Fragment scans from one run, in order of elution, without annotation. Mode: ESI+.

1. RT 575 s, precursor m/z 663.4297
123.0385  2
137.0562  1
153.0504  1
158.9598  1
181.0811  1
193.0776  1
197.0753  2
200.9467  1
211.0931  1
226.9467  1
237.1063  2
252.8705  1
253.1034  1
255.1163  2
267.1214  1
320.8564  1
325.1655  1
660.5146  1
661.2731  1
661.4205  1
661.4602  1
661.5154  1
663.4302  100

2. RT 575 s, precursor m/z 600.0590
81.0317  2
123.0413  6
137.0547  3
158.9624  4
179.1028  2
181.0798  3
193.0803  2
195.0962  3
197.0739  2
200.9482  8
209.0752  3
211.0895  3
222.1206  1
223.0924  3
226.9461  3
237.1077  4
253.1010  4
255.1133  2
267.1172  5
279.1522  2
295.1453  3
297.1617  2
309.1653  2
311.1413  2
317.2031  1
329.1475  2
341.1491  3
352.7962  3
353.1931  1
409.2559  1
584.1148  2
597.3052  4
597.3832  2
597.4407  5
598.4424  2
600.0582  100

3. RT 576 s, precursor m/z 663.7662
123.0388  2
137.0528  1
153.0496  1
158.9632  1
179.1034  1
181.0817  1
184.8837  1
193.0797  2
195.0977  1
197.0752  1
200.9489  1
221.1118  1
223.0925  1
226.9442  1
237.1075  1
251.1188  1
252.8698  2
255.1176  2
293.1357  1
320.8629  1
346.7816  1
661.4830  1
661.5192  1
663.7657  100

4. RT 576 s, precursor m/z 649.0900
123.0395  3
137.0552  2
153.0481  1
179.0647  1
179.1010  1
181.0805  2
183.0629  1
195.0958  2
197.0763  2
197.1120  1
211.0899  1
223.0876  1
235.1281  1
237.1093  1
239.1246  1
251.1206  1
255.1125  3
279.1158  1
293.1312  1
311.1442  1
313.1572  1
329.1548  2
343.1720  1
403.1820  1
587.4960  1
631.4056  1
631.9068  1
645.5324  1
646.4984  1
647.3478  1
647.4454  2
649.0891  100

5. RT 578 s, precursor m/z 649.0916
117.0894  1
123.0397  3
137.0553  1
181.0810  1
183.0596  1
193.0794  1
195.0948  1
197.0754  2
200.9496  1
209.0764  1
211.0893  1
223.0887  1
235.1342  1
237.1080  2
239.0822  1
239.1232  1
251.0830  1
255.1156  1
311.1386  1
329.1515  1
343.1711  1
389.3314  1
631.4017  1
631.6522  2
631.8936  1
632.1488  1
645.4901  1
645.5302  1
646.5415  1
647.3660  1
647.4568  1
647.4948  2
647.5417  1
649.0905  100

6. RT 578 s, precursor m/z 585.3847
123.0393  13
124.0450  2
132.9845  2
137.0561  6
158.9605  2
177.0876  3
181.0812  5
184.8856  3
193.0810  2
195.0939  3
197.0784  4
209.0770  4
252.8724  4
253.0978  2
253.1354  2
255.1170  2
265.0989  3
267.1171  4
277.1374  3
283.1121  5
311.1400  3
313.1571  3
325.1581  3
329.1528  4
346.7765  2
515.4404  3
582.3844  3
582.4376  3
582.8898  5
583.2882  4
583.3826  8
583.4601  3
585.3824  100

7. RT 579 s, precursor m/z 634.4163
121.0993  1
123.0396  4
137.0576  1
158.9590  1
177.0910  1
181.0798  2
184.8853  1
193.0818  1
195.0933  1
197.0741  2
211.0900  1
223.0913  1
226.8722  1
226.9471  2
253.1023  1
255.1175  1
283.2592  1
294.8659  1
329.1527  2
341.1485  1
351.2487  1
362.8445  1
529.4521  1
571.5013  1
572.5095  1
620.3862  1
620.6459  2
631.2952  1
631.3995  6
631.4867  3
631.6479  9
631.8990  5
632.1518  5
632.4027  2
632.4799  2
634.4154  100

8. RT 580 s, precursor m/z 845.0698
802.8758  1
819.5258  2
819.8597  3
820.1965  2
820.5319  1
820.8663  1
843.5625  6
845.0693  100

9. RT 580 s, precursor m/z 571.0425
121.0612  3
123.0396  7
137.0542  2
153.0503  1
163.0694  2
165.0515  2
177.0823  2
179.0637  3
181.0808  4
184.8844  2
193.0785  1
195.0948  3
197.0742  5
200.9518  3
209.0764  2
237.1043  3
239.0810  2
251.0864  2
251.1239  2
253.0977  3
255.1167  2
265.1052  1
269.1344  2
283.1108  2
300.2875  2
311.1396  2
325.1580  3
329.1518  4
367.1674  1
568.5515  2
569.3059  5
569.4456  2
571.0432  100

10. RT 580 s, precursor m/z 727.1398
123.0388  3
137.0547  2
181.0815  1
193.0806  1
195.0985  1
197.0766  1
226.9469  1
235.1245  1
237.1061  2
251.1193  1
253.1017  1
255.1133  1
267.1147  1
320.8596  1
388.8463  1
685.4277  1
712.4609  1
713.9601  1
714.2140  1
724.4670  1
724.7306  1
724.9741  7
725.2247  9
725.3717  1
725.4727  8
727.1385  100

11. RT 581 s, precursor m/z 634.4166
123.0412  2
137.0546  2
158.9607  1
179.0662  1
181.0822  1
184.8848  1
193.0802  1
195.0954  1
197.0758  1
209.0740  1
211.0904  1
221.1091  1
223.0916  1
226.9477  3
239.1213  1
253.0999  1
255.1146  1
277.1361  1
294.8640  1
295.1475  1
311.2921  1
323.1451  1
329.1534  3
362.8482  1
619.1567  1
631.3288  1
631.3969  4
631.4927  2
631.6506  7
631.9025  4
632.1513  3
632.4031  2
632.5166  2
634.4149  100

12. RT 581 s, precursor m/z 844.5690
123.0383  1
790.1766  1
802.8724  1
803.2020  1
818.5494  1
819.5286  2
819.8603  2
820.1957  3
820.5294  1
842.5542  1
844.5681  100

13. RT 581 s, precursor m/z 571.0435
123.0400  9
132.9829  1
137.0550  7
138.0623  2
163.0720  1
179.0648  3
181.0821  4
184.8829  2
193.0792  4
195.0977  2
197.0749  3
200.9482  2
209.0747  3
211.0903  2
221.1081  2
223.0940  3
237.1064  4
239.0854  1
251.1255  3
253.0993  2
253.1357  1
255.1160  3
267.1155  2
269.1303  2
295.1432  2
300.2871  2
311.1393  2
325.1592  2
515.4380  2
568.3498  2
568.5615  2
569.2400  2
569.3025  5
569.3649  2
571.0430  100

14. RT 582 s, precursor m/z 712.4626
121.0598  1
123.0399  2
137.0545  1
181.0792  1
193.0808  1
195.0957  1
197.0745  2
200.9495  2
209.0741  1
211.0920  1
223.0916  1
237.1060  2
249.1043  1
255.1174  1
293.1347  1
295.1458  1
311.1461  1
329.1518  1
381.1813  1
385.1738  1
393.2113  1
692.4517  1
709.4568  1
710.4749  1
710.7014  1
712.4626  100

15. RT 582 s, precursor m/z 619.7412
123.0391  3
181.0794  2
193.0824  1
197.0760  2
207.0959  1
209.0748  2
255.1180  1
269.9350  1
290.9206  2
291.9324  1
307.1462  1
311.9449  1
313.1544  1
329.1519  1
331.9494  2
351.9587  1
353.9546  1
391.9662  2
393.9673  4
413.9683  3
415.9674  3
455.9818  5
457.9748  2
475.9866  6
477.9843  10
478.9694  1
539.9975  28
541.0005  1
558.0126  9
616.5150  1
617.4727  3
619.7400  100

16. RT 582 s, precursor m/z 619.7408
123.0397  3
137.0560  1
181.0815  2
183.0609  1
193.0800  2
209.0775  2
255.1170  2
269.9352  1
289.9416  2
291.9311  1
313.1570  1
329.1536  2
331.9488  3
333.9433  1
351.9529  2
393.9634  4
413.9699  3
414.9614  1
415.9667  4
455.9836  4
457.9708  1
475.9894  6
477.9832  8
478.9851  1
539.9993  22
541.0005  1
558.0104  8
617.4548  2
617.5022  2
619.7407  100

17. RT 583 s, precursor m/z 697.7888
123.0402  3
137.0552  2
179.0662  1
193.0812  2
195.0963  1
197.0761  1
209.0736  1
211.0900  2
223.0888  1
226.9480  2
235.1264  2
237.1044  1
251.1189  1
255.1159  1
295.1484  1
309.1631  1
337.1562  1
363.1755  1
649.4223  1
678.4474  1
679.4271  1
695.4700  1
697.7888  100

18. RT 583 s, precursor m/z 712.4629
117.0883  1
123.0411  3
137.0528  2
181.0817  1
183.0596  1
193.0789  1
195.0976  1
197.0763  1
200.9488  2
209.0739  2
223.0900  2
226.9469  1
237.1073  1
237.1422  1
253.1011  1
295.1483  1
311.1347  1
313.1585  1
329.1541  1
367.1695  1
700.9425  1
709.4598  1
710.4711  1
712.4633  100

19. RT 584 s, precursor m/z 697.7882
123.0401  1
137.0541  1
138.0628  1
179.0657  1
181.0817  1
191.0666  1
193.0850  1
195.0977  1
197.0779  1
200.9498  1
211.0904  1
221.1142  1
226.9474  3
237.1052  1
251.1223  1
271.1113  1
279.1490  1
295.1463  1
329.1511  1
369.1779  1
677.4438  1
677.6928  1
678.9258  1
679.1773  1
679.4263  1
694.4764  1
697.7886  100

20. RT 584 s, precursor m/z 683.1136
123.0400  4
137.0551  1
181.0791  2
193.0803  1
197.0775  2
209.0802  1
237.1079  2
251.1208  1
253.0979  1
255.1176  1
267.1129  1
295.1468  1
311.1413  1
323.1412  1
329.1518  2
337.1554  1
351.1724  1
666.1970  1
666.4401  2
666.6856  2
666.9370  1
667.1945  1
667.9269  2
668.1725  2
668.4244  2
679.4361  2
679.6820  1
679.9215  1
680.4536  2
680.7006  1
680.9468  2
681.1992  1
681.3217  1
681.3998  1
681.4499  2
683.1122  100

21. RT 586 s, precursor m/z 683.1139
123.0399  3
137.0557  1
181.0801  1
184.8868  1
193.0804  1
195.0958  2
197.0739  1
209.0746  2
211.0956  1
221.1094  1
237.1073  1
267.1159  1
295.1488  1
323.1404  1
329.1505  1
381.1811  1
666.4354  1
666.6896  1
666.9461  1
667.9271  1
668.1686  2
668.4210  1
668.6706  1
679.4399  2
679.6826  2
680.4540  1
680.7035  2
680.9487  2
681.1959  2
681.4555  2
683.1125  100

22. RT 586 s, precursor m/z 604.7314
90.9751  1
123.0399  4
137.0558  3
158.9610  1
164.0787  1
181.0798  1
184.8851  1
193.0806  2
197.0751  3
200.9477  8
209.0766  2
211.0923  1
237.1033  2
267.1160  1
295.1071  1
319.2182  1
323.2517  1
473.4244  1
487.4077  2
529.4612  1
543.4694  3
545.4457  1
557.4858  1
587.6233  1
601.4753  4
602.4781  5
604.7299  100

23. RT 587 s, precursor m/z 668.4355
123.0398  3
137.0555  2
158.9617  2
179.0646  1
181.0808  2
195.0967  1
197.0756  1
200.9474  2
209.0740  1
223.0926  1
226.9483  3
235.1249  2
237.1067  1
267.1156  1
271.1121  1
293.1288  1
307.1438  1
323.1388  1
367.1665  1
665.9429  5
666.1904  7
666.4387  13
666.6898  11
668.4373  100

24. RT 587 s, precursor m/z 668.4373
123.0395  2
137.0558  1
158.9610  1
181.0786  2
195.0971  2
200.9507  1
221.1083  1
226.9474  2
237.1040  1
253.1383  1
255.1173  1
267.1176  1
295.1458  2
329.1549  1
425.2025  1
665.9421  4
666.1957  6
666.4412  12
666.6907  13
668.4374  100

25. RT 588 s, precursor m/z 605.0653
123.0402  5
137.0540  3
165.0864  1
181.0823  2
184.8858  1
193.0813  1
195.0972  1
197.0758  2
200.9487  11
211.0922  2
237.1074  1
249.1106  2
253.1372  2
255.1126  1
271.1102  2
317.1989  1
319.2221  2
329.1527  3
330.1542  1
343.1707  1
361.2639  1
529.4548  2
543.4610  3
544.4666  1
557.4921  3
558.4924  1
602.4783  3
603.2947  1
603.4113  3
603.4940  6
605.0655  100

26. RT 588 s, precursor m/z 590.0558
123.0405  4
137.0556  2
179.0666  1
181.0778  2
184.8862  2
193.0778  1
195.0967  1
197.0751  1
211.0909  1
221.1111  1
223.0957  1
235.1263  1
237.1041  2
249.1057  1
251.1260  1
252.8722  3
253.1016  1
255.1160  2
269.1338  1
285.1280  1
320.8534  1
329.1532  2
529.4568  2
530.4559  1
586.4857  1
587.2756  1
587.3681  2
587.5399  62
587.6334  1
587.8727  2
588.5430  25
590.0552  100

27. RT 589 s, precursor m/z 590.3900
117.0887  1
121.0610  1
123.0391  4
137.0552  2
138.0610  1
179.0674  1
181.0804  2
184.8858  1
193.0802  1
195.0970  2
196.1008  1
197.0737  2
209.0755  1
211.0913  1
221.1091  1
223.0922  1
237.1074  1
252.8715  3
255.1168  2
267.1156  1
320.8581  1
329.1493  1
351.1760  1
529.4461  2
530.4543  1
563.3696  1
587.3064  1
587.3943  1
587.5403  52
588.3906  1
588.5434  26
590.3898  100

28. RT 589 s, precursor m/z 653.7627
123.0393  3
137.0563  1
179.0692  1
181.0800  2
193.0804  1
195.0961  1
200.9460  1
207.0958  1
209.0753  1
211.0919  1
221.1116  1
223.0908  1
226.9476  1
237.1058  2
252.8742  1
253.1377  1
255.1162  1
293.1272  1
311.1406  1
329.1504  1
351.1692  1
367.1657  1
634.9056  1
635.1567  3
635.4051  2
653.7615  100

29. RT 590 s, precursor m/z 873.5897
123.0398  1
200.9469  1
851.5678  1
851.9008  1
853.5455  1
853.8757  1
873.5896  100

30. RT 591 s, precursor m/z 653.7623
123.0402  2
177.0874  1
179.1001  1
181.0806  1
195.0948  1
197.0749  1
209.0761  1
223.0907  1
237.1023  1
255.1138  1
295.1454  1
311.1478  1
313.1579  1
351.1708  1
634.8987  1
635.1550  2
635.3992  1
635.6568  1
651.4074  1
653.7621  100

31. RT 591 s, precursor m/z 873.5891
226.9486  1
851.5640  1
851.9062  1
852.2360  1
852.5677  1
853.5554  1
853.8816  1
854.5546  1
871.5685  1
873.5896  100

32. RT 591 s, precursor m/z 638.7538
123.0405  4
137.0557  2
153.0490  1
163.0698  2
179.0621  1
181.0808  3
193.0806  2
195.0968  1
197.0767  2
200.9485  2
209.0762  2
211.0897  2
226.9511  1
237.1064  1
251.0804  1
255.1176  2
311.2953  1
323.1473  1
329.1475  2
337.1555  1
351.1664  1
351.2112  1
367.1655  1
369.1736  1
623.8946  2
624.1506  2
624.3978  2
624.6533  1
635.1560  4
635.4047  8
635.6534  7
635.9081  4
638.7528  100

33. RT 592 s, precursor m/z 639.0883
123.0400  2
137.0563  2
139.0689  1
181.0798  1
193.0812  1
197.0782  1
200.9501  2
209.0791  1
211.0881  1
223.0910  1
237.1071  2
251.1175  1
283.2585  1
295.1469  1
311.1425  1
353.1902  1
389.2405  1
590.3862  1
590.7326  1
623.8919  1
624.1486  3
624.3961  2
624.6519  1
635.3974  2
635.6591  3
635.9048  1
637.2921  1
637.3557  1
639.0866  100

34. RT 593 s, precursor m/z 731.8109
117.0894  1
123.0396  2
137.0556  2
165.0494  1
181.0797  1
193.0818  1
197.0748  1
200.9494  1
209.0756  1
223.0878  1
226.9494  2
253.1024  1
255.1160  1
329.1529  1
713.9637  1
714.2154  3
714.4747  3
715.7070  1
716.2066  1
728.4697  2
728.5898  1
728.7353  1
728.9846  1
729.3733  2
729.4586  1
729.5150  1
729.5881  2
731.8096  100

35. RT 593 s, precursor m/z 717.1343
123.0398  3
137.0574  1
181.0810  1
193.0799  1
197.0770  1
200.9501  1
209.0757  1
223.0905  1
226.9442  1
235.1261  1
237.1060  2
253.1370  1
255.1156  1
267.1141  1
271.1115  1
669.3954  1
670.3968  1
702.4666  1
702.9531  1
703.2161  2
713.5598  1
713.6192  1
713.7239  2
713.9651  9
714.2173  11
714.4697  7
714.5355  1
714.7171  5
714.9698  3
715.2235  1
715.3378  1
715.4478  2
715.5434  2
717.1347  100

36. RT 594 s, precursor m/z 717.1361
123.0399  3
137.0554  2
181.0798  1
195.0951  1
197.0753  2
200.9472  1
211.0888  1
221.1122  1
237.1052  1
251.1216  1
255.1185  1
283.1116  1
310.9257  1
311.1396  1
345.1412  1
669.3968  1
670.4011  2
702.3962  1
702.9660  1
703.2166  2
703.4668  1
713.9686  6
714.2202  11
714.4722  8
714.6426  1
714.7168  5
714.9750  2
715.2166  1
715.3292  1
715.4519  2
715.5632  2
717.1357  100

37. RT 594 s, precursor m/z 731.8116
123.0400  2
137.0551  2
181.0800  1
193.0817  1
195.0967  1
197.0749  1
200.9513  1
226.9462  2
237.1056  1
255.1130  1
311.1395  1
320.8568  1
329.1481  1
353.1849  1
369.1894  1
385.1767  1
698.9796  1
713.9632  1
714.2191  2
714.4667  2
714.7180  1
715.7033  1
715.9603  1
728.4747  1
728.5326  1
728.6553  1
728.9918  1
729.3805  2
729.4765  1
729.5810  2
731.8101  100

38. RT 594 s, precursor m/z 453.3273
121.0612  5
123.0389  18
137.0524  5
138.0594  4
163.0698  6
164.0797  4
165.0508  4
177.0861  4
179.0665  6
179.0987  3
181.0796  8
184.8871  5
187.0334  100
188.0373  10
193.0783  13
195.0948  9
209.0760  13
210.0786  4
221.1107  7
223.0927  8
235.1247  7
237.1044  8
249.1040  6
251.0877  5
251.1191  7
253.0996  4
255.1167  5
265.1017  4
267.1150  5
279.1498  5
295.1496  9
309.1591  5
325.1591  6
433.2411  3
451.2202  11
453.3271  5

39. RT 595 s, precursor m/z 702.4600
123.0392  3
137.0550  1
158.9622  2
181.0815  2
195.0941  1
197.0751  2
200.9495  1
209.0762  2
211.0892  1
226.9469  6
237.1080  1
251.1216  2
253.0998  1
255.1153  1
329.1559  1
385.1795  2
682.4388  1
682.6832  2
682.9420  1
698.4680  1
698.9771  9
699.4755  7
699.9745  4
700.5502  1
702.4603  100

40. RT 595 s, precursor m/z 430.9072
90.9751  68
107.0452  6
123.0396  18
125.0431  5
137.0545  16
138.0621  5
149.0925  6
158.9607  100
169.0450  6
181.0826  8
182.8911  9
184.8843  19
193.0809  8
195.0962  5
197.0749  11
207.0865  8
209.0758  26
223.0894  17
226.9478  36
235.1246  7
237.1029  8
249.1035  6
252.8725  9
255.1154  8
295.1453  7
365.1829  6
375.2566  9
375.3175  15
387.2787  7
428.2261  8
429.2280  8
429.3249  14

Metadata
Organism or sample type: Mus musculus
Mass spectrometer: maXis
Preparation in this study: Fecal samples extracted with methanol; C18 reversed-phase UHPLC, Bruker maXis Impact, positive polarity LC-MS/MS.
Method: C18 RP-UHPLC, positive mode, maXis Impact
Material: feces
Extract: methanol
Study: SEED Mouse Fecal
